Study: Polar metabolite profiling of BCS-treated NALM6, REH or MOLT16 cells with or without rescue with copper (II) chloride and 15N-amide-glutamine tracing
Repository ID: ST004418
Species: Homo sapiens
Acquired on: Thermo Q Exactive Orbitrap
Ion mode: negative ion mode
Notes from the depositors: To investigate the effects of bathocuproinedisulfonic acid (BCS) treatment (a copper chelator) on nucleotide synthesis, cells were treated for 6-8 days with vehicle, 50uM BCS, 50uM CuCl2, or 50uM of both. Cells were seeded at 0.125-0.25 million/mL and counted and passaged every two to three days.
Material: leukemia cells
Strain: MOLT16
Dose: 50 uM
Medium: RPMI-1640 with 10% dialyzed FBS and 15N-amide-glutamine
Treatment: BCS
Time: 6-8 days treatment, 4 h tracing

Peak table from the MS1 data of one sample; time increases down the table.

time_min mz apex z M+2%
8.36 305.033 3.4e5 - -
8.36 418.996 3.2e5 - -
8.36 380.987 3.1e5 - -
8.36 350.054 3.1e5 - -
8.36 446.992 2.8e5 - -
8.36 161.028 2.7e5 - -
8.36 259.046 2.7e5 - -
8.36 341.975 2.5e5 - -
8.36 110.993 2.4e5 - -
8.36 290.057 2.3e5 - -
8.36 367.069 2.3e5 - -
8.36 293.070 2.3e5 - -
8.36 276.041 2.2e5 - -
8.36 362.054 2.2e5 - -
8.36 487.041 2.1e5 - -
8.36 185.988 2.1e5 - -
8.36 229.959 1.9e5 - -
8.36 126.021 1.9e5 - -
8.36 391.002 1.9e5 - -
8.36 352.058 1.9e5 - -
8.36 295.013 1.8e5 - -
8.36 323.027 1.8e5 - -
8.36 189.042 1.8e5 - -
8.36 168.014 1.8e5 - -
8.36 148.995 1.8e5 - -
8.36 378.049 1.8e5 - -
8.36 172.959 1.7e5 - -
8.36 449.076 1.7e5 - -
8.36 382.966 1.7e5 - -
8.36 288.976 1.7e5 - -
8.36 459.045 1.6e5 - -
8.36 202.037 1.4e5 - -
8.36 324.099 1.4e5 - -
8.36 238.008 1.4e5 - -
8.36 266.999 1.4e5 - -
8.36 393.050 1.3e5 - -
8.38 99.009 1.1e6 - -
8.38 166.016 2.6e5 - -
8.38 193.009 2.3e5 - -
8.38 165.021 2.0e5 - -
